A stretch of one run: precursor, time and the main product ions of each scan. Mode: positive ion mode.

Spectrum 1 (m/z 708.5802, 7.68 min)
above 40% of base peak: m/z 575.505 708.574
10-40%: m/z 411.308 435.306 663.451
below 10%: m/z 133.102 161.137 263.234 337.267 337.286 369.352 409.296 435.335 437.336 495.264 549.487 551.327 575.538 607.392 607.419 655.533 663.482 667.219 667.248 691.514 691.539 706.237

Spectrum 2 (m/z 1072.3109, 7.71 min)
above 40% of base peak: m/z 1072.306
10-40%: m/z 355.070 371.100 1037.268
below 10%: m/z 221.086 223.064 266.999 281.051 295.100 297.082 299.063 341.018 415.031 429.085 445.118 503.107 519.135 577.125 608.391 663.455 664.454 665.458 815.218 1010.625 1021.244

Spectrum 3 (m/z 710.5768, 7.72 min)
above 40% of base peak: m/z 369.352 710.583
10-40%: m/z 307.189 325.204 675.533 693.538
below 10%: m/z 123.127 135.115 147.115 149.133 161.129 161.144 175.149 215.176 219.206 233.225 243.216 257.225 259.248 289.189 411.307 437.322 437.340 439.342 465.352 549.483 549.501 692.548

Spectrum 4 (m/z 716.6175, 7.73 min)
above 40% of base peak: m/z 369.351
10-40%: m/z 716.615
below 10%: m/z 135.117 147.115 149.135 161.132 175.149 213.144 243.210 259.246 295.231 313.237 348.211 348.226 368.159 368.209 370.340 370.357 371.355 541.462 573.405 581.495 663.570 681.572 698.545 699.550 699.585

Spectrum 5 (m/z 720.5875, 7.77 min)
above 40% of base peak: m/z 369.352 720.579
10-40%: m/z 667.541 685.557
below 10%: m/z 135.116 147.118 161.134 175.152 229.197 233.226 243.213 257.226 287.276 299.200 317.211 351.215 367.333 370.357 447.312 525.436 537.424 575.493 575.521 577.464 579.537 601.525 702.601 703.559

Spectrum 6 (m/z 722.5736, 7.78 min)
above 40% of base peak: m/z 367.336 369.349 722.583
10-40%: m/z 370.355 371.358 669.555 687.565
below 10%: m/z 59.062 147.117 161.138 175.146 215.182 233.225 247.246 271.235 301.213 317.209 318.222 319.233 353.222 353.246 368.173 423.315 425.325 449.324 575.508 669.587 705.572

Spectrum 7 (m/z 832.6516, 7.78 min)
above 40% of base peak: m/z 832.658
below 10%: m/z 146.986 184.073 264.256 369.357 449.338 535.386 559.393 561.418 575.490 612.602 612.625 630.600 630.626 636.590 649.512 652.617 670.615 670.646 773.502 774.638 797.612 803.120 815.636

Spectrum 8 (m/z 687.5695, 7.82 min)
above 40% of base peak: m/z 369.353 687.570
10-40%: m/z 669.564
below 10%: m/z 135.118 145.105 147.117 149.133 161.134 175.146 189.166 215.179 243.214 247.241 257.237 259.241 273.256 287.276 301.216 317.213 319.230 367.337 368.165 370.356 371.359 383.339 517.468 573.475 652.544

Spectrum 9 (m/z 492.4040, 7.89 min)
above 40% of base peak: m/z 102.128 475.300
10-40%: m/z 363.172 492.402
below 10%: m/z 60.082 88.113 100.113 251.046 307.104 307.118 307.140 387.031 419.214 419.237

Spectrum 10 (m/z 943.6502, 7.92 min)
above 40% of base peak: m/z 219.174 576.513 890.693 908.702
10-40%: m/z 320.128 549.500 564.343 575.493 652.403 654.478 670.489 799.515 839.496 883.640 883.675 926.681 926.722 926.746
below 10%: m/z 552.630 574.481 575.510 578.529 581.345 602.527 632.332 688.387 727.561 883.590

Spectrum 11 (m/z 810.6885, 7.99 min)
above 40% of base peak: m/z 184.073 792.670 810.683
10-40%: m/z 264.266 369.351 630.619
below 10%: m/z 88.113 262.254 370.351 537.387 612.611 648.629 728.570 744.571 751.525 751.585 775.627 808.011

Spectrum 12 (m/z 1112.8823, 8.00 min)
above 40% of base peak: m/z 369.353 722.607
10-40%: m/z 669.565 687.575 1112.885
below 10%: m/z 161.134 301.216 319.227 367.333 370.355 391.283 525.425 535.458 537.427 547.444 587.482 686.551 703.562 704.585 721.509 721.591

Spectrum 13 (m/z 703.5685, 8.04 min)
above 40% of base peak: m/z 369.351 703.561
10-40%: m/z 335.222
below 10%: m/z 135.116 137.132 147.116 161.132 175.148 179.176 203.182 205.194 215.178 217.196 219.211 229.197 233.228 243.209 247.241 257.223 259.242 269.181 287.272 317.210 370.358 685.555 685.593 686.549 701.315

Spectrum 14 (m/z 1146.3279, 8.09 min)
above 40% of base peak: m/z 1146.324
10-40%: m/z 355.069 371.101
below 10%: m/z 221.082 223.060 266.998 281.051 297.083 299.068 341.021 359.033 429.089 445.120 503.106 519.138 577.127 593.160 755.533 873.191 1095.276 1111.293

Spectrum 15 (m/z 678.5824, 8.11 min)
above 40% of base peak: m/z 678.578
10-40%: m/z 88.113
below 10%: m/z 291.228 310.239 369.338 369.352 370.363 384.342 660.532 661.442 661.470

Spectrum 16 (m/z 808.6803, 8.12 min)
above 40% of base peak: m/z 808.679
10-40%: m/z 88.113
below 10%: m/z 184.073 369.356 535.389 625.512

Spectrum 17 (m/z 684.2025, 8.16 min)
above 40% of base peak: m/z 684.203
10-40%: m/z 341.016 355.069 429.085
below 10%: m/z 73.048 147.063 207.032 209.012 221.081 221.093 225.042 239.098 266.993 281.055 295.097 299.064 341.043 359.025 369.359 370.353 400.979 415.042 474.993 489.069

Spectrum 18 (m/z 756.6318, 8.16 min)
above 40% of base peak: m/z 577.516
10-40%: m/z 369.352
below 10%: m/z 149.131 243.211 366.130 367.332 370.353 371.359 388.177 423.308 465.315 465.351 575.970 578.018 579.525 659.505 696.571 703.551 721.591 721.614 739.561 741.555

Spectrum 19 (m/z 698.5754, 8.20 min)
above 40% of base peak: m/z 369.352 698.567
10-40%: m/z 367.330
below 10%: m/z 81.069 95.091 147.117 151.102 161.132 163.025 175.145 215.177 217.187 219.215 243.213 247.248 258.231 279.239 287.272 295.224 367.344 367.355 370.345 385.347 401.343 645.564 663.567 681.482 681.574

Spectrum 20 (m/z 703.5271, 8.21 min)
above 40% of base peak: m/z 369.351
10-40%: m/z 317.211 335.222
below 10%: m/z 135.115 147.115 149.133 155.108 161.134 175.149 203.181 215.180 229.195 233.224 243.208 243.217 247.241 259.241 273.260 287.272 299.201 367.339 370.358 537.388 551.402 559.411 573.432 685.539 685.554

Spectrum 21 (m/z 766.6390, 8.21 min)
above 40% of base peak: m/z 369.347 397.382 577.519
10-40%: m/z 317.213 335.219 467.344 468.381 475.379 493.359 713.600 725.543 731.597 731.631 749.596
below 10%: m/z 88.114 203.181 257.230 287.273 313.276 370.345 466.360 467.386 469.379 492.370 493.396 604.542 713.581 717.545

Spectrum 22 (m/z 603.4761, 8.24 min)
above 40% of base peak: m/z 369.350 603.478
10-40%: m/z 235.131
below 10%: m/z 81.067 88.114 135.124 137.131 147.114 161.135 165.160 171.115 181.105 195.132 199.118 243.211 263.234 287.273 313.282 586.459

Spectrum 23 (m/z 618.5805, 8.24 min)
above 40% of base peak: m/z 88.113 228.266 618.589
10-40%: m/z 228.195
below 10%: m/z 88.076 149.023 391.267 577.451

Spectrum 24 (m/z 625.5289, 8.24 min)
above 40% of base peak: m/z 257.115 625.528
below 10%: m/z 59.064 207.030 221.085 222.086 369.354

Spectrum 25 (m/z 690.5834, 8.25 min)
above 40% of base peak: m/z 88.113 369.354 370.360 630.451
10-40%: m/z 302.220 321.221 371.361 372.373 387.349 575.506 630.411 655.553 672.542 673.459 673.495 673.523
below 10%: m/z 88.073 100.111 321.247 397.310 630.478 632.413

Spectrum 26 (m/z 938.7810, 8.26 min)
above 40% of base peak: m/z 391.284 548.504
10-40%: m/z 149.023 419.353 475.413
below 10%: m/z 113.134 149.058 167.034 167.068 184.074 261.149 279.162 390.029 408.310 473.889 531.475 577.524 615.408 815.693 837.658 894.634 903.729 921.712

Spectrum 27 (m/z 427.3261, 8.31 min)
above 40% of base peak: m/z 427.332
10-40%: m/z 185.132 418.319
below 10%: m/z 162.944 180.952 295.204 418.340 418.821

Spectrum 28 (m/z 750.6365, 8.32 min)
above 40% of base peak: m/z 397.382 750.634
10-40%: m/z 369.349 383.365 697.593 715.605
below 10%: m/z 88.112 135.117 147.117 163.150 165.166 175.150 205.188 243.213 287.274 301.220 319.227 333.205 395.373 477.355 553.445 563.491 577.514 615.514 669.551 733.574 733.603 748.153

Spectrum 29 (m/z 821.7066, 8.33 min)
above 40% of base peak: m/z 821.701
10-40%: m/z 762.636
below 10%: m/z 59.063 88.118 102.127 370.356 541.391 632.662 638.626 638.660 744.641 761.611 819.010

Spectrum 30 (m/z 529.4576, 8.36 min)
above 40% of base peak: m/z 529.456
10-40%: m/z 147.043 165.054 203.108 221.117 259.168 473.397
below 10%: m/z 57.070 188.076 203.087 259.203 277.182

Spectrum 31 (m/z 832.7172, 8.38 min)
above 40% of base peak: m/z 184.075 797.665
10-40%: m/z 185.074 186.080 264.272 369.361 533.379 535.385 575.508 601.521 649.502 772.577 773.486 773.526 774.606 794.686 815.628
below 10%: m/z 88.114 102.128 259.212 442.209 442.446 597.481 632.635 797.513 814.530 814.583 814.665

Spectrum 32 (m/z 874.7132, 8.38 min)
above 40% of base peak: m/z 874.704
10-40%: m/z 547.478 577.447 629.481
below 10%: m/z 184.073 265.177 293.211 428.246 523.481 574.374 575.446 575.499 577.492 577.528 601.449 603.466 605.487 689.647 787.591 814.619 815.590 816.694 825.474 832.661 839.513 839.667 857.672 857.696

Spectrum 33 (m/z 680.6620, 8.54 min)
above 40% of base peak: m/z 663.450
10-40%: m/z 369.350 495.263 551.329 607.391 663.564
below 10%: m/z 59.060 175.149 215.179 243.207 257.225 277.212 287.271 295.225 381.302 439.204 451.881 645.552 662.652 680.655

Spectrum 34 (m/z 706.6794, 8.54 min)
above 40% of base peak: m/z 369.351 370.356 706.677
10-40%: m/z 301.214 319.232 371.358 689.576 689.603
below 10%: m/z 59.063 148.118 149.128 175.157 243.211 244.214 273.260 302.220 320.229 321.233 337.219 338.218 383.336 384.343 391.295 413.260 647.566 688.601 689.526 689.646

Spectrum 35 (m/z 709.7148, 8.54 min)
above 40% of base peak: m/z 709.714
10-40%: m/z 88.113 341.225 369.351 370.353 371.353
below 10%: m/z 81.069 161.141 264.272 341.197 382.374 604.590 604.606 622.612 632.625 692.557 692.580 692.600

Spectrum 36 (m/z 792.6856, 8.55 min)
above 40% of base peak: m/z 792.682
10-40%: m/z 88.114 493.389
below 10%: m/z 369.353 491.373 495.406 519.402 577.521 603.534 775.638

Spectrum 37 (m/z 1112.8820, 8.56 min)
above 40% of base peak: m/z 369.351 722.607
10-40%: m/z 319.227 687.572 1112.885
below 10%: m/z 147.117 161.134 243.212 257.235 283.207 301.217 337.240 370.349 391.287 669.558 705.584 1095.714

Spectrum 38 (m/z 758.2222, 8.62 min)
above 40% of base peak: m/z 758.219
10-40%: m/z 281.052 503.108
below 10%: m/z 147.066 149.045 184.073 207.030 221.083 225.038 295.105 299.061 326.967 341.018 355.069 359.033 369.125 369.350 415.036 429.088 475.006 725.161 741.191 755.785

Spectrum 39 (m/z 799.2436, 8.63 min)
above 40% of base peak: m/z 391.284 392.287
10-40%: m/z 149.024 167.034 279.161
below 10%: m/z 59.062 113.131 119.030 150.024 168.047 184.064 261.145 262.153 280.161 280.191 369.357 390.030 391.329 409.310 525.416 543.419 605.551 698.545 739.531 782.605

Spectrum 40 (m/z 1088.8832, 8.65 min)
above 40% of base peak: m/z 369.351 698.608
10-40%: m/z 663.576
below 10%: m/z 161.134 229.199 257.230 259.240 277.218 294.215 295.228 330.209 367.328 370.359 491.468 645.558 679.573 680.554 681.607 696.594 697.578 697.604 697.624 705.577 727.549 730.600 986.664 995.568 1028.739

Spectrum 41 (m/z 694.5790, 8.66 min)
above 40% of base peak: m/z 369.352 579.533
10-40%: m/z 676.656 677.544
below 10%: m/z 59.062 135.118 147.114 149.128 161.132 175.147 203.179 217.201 233.222 243.207 245.221 247.242 259.244 287.276 291.195 309.207 367.333 407.256 597.477 658.647 659.571 659.595 676.559 677.571

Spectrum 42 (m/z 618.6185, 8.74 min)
above 40% of base peak: m/z 618.613
10-40%: m/z 264.268
below 10%: m/z 88.120 228.197 228.263 250.243 252.272 282.278 391.284 588.595 600.602

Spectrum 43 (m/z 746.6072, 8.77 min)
above 40% of base peak: m/z 369.352 746.603
10-40%: m/z 686.574
below 10%: m/z 135.117 147.116 159.129 161.129 175.148 203.180 233.228 235.242 243.213 257.225 273.261 287.276 317.219 325.214 370.349 371.367 397.382 686.532 704.574 704.603 711.562 711.586 729.542 729.580 744.209

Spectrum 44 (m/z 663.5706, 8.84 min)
above 40% of base peak: m/z 663.565
10-40%: m/z 369.348 495.261 551.322 607.390 645.569 645.636
below 10%: m/z 135.114 147.116 175.148 201.165 247.245 262.252 263.253 295.229 367.328 370.354 383.126 393.357 439.203 491.455 549.467 551.352 562.407 563.501 576.416 615.616 627.608

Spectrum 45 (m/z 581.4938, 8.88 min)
above 40% of base peak: m/z 369.358 431.382
10-40%: m/z 165.088 287.273 430.380 431.411 564.596
below 10%: m/z 165.102

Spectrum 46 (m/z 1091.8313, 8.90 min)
above 40% of base peak: m/z 701.544
below 10%: m/z 369.349 370.355 371.356 413.264 413.288 665.585 666.588 698.609 700.620 709.535 725.554 907.503 1031.611

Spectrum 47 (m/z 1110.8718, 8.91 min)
above 40% of base peak: m/z 369.352 720.593 1110.862
10-40%: m/z 335.223 391.285 703.567
below 10%: m/z 135.117 149.021 167.035 175.147 257.223 261.149 279.161 317.206 317.218 370.355 391.327 685.518 685.550 702.591 719.580 720.521 725.551 727.543 728.588 1027.586 1050.582

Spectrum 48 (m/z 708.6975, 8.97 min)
above 40% of base peak: m/z 708.696
10-40%: m/z 59.063 368.339
below 10%: m/z 88.113 163.142 189.168 264.271 367.337 369.344 369.362 370.355 371.355 373.354 381.348 385.348 386.354 387.356 409.330 411.353 411.368 435.347 463.379 575.500 632.636 650.632 673.582 690.605 690.620

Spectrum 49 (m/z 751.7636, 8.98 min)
above 40% of base peak: m/z 102.128 398.388 710.384 751.766
10-40%: m/z 88.113 369.352 370.352 397.383 716.607
below 10%: m/z 59.063 89.119 147.116 264.269 301.215 343.158 355.188 383.224 432.344 632.624 632.652 634.635 652.647 674.549 691.489 698.580 702.555 716.572 734.613

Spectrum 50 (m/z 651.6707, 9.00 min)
above 40% of base peak: m/z 633.634
10-40%: m/z 264.268 265.271
below 10%: m/z 252.272 253.269 282.279 283.279 603.629 615.628 632.615 647.463

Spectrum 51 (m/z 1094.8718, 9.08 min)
above 40% of base peak: m/z 369.352 669.556 704.591 1094.888
10-40%: m/z 391.285
below 10%: m/z 149.024 265.197 279.157 283.211 301.216 318.218 367.336 383.335 539.412 686.544 686.570 687.544 687.581 701.550 702.549 703.524 703.553 703.571 704.546 1029.829 1034.576 1059.891 1077.847

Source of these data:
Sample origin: Rattus norvegicus
Run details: genotype: low capacity runner; time: 52 weeks of diet; feeding state: Fed; method: reversed phase LC-QTOF; treatment: ad libitum feeding; material: plasma
Dataset: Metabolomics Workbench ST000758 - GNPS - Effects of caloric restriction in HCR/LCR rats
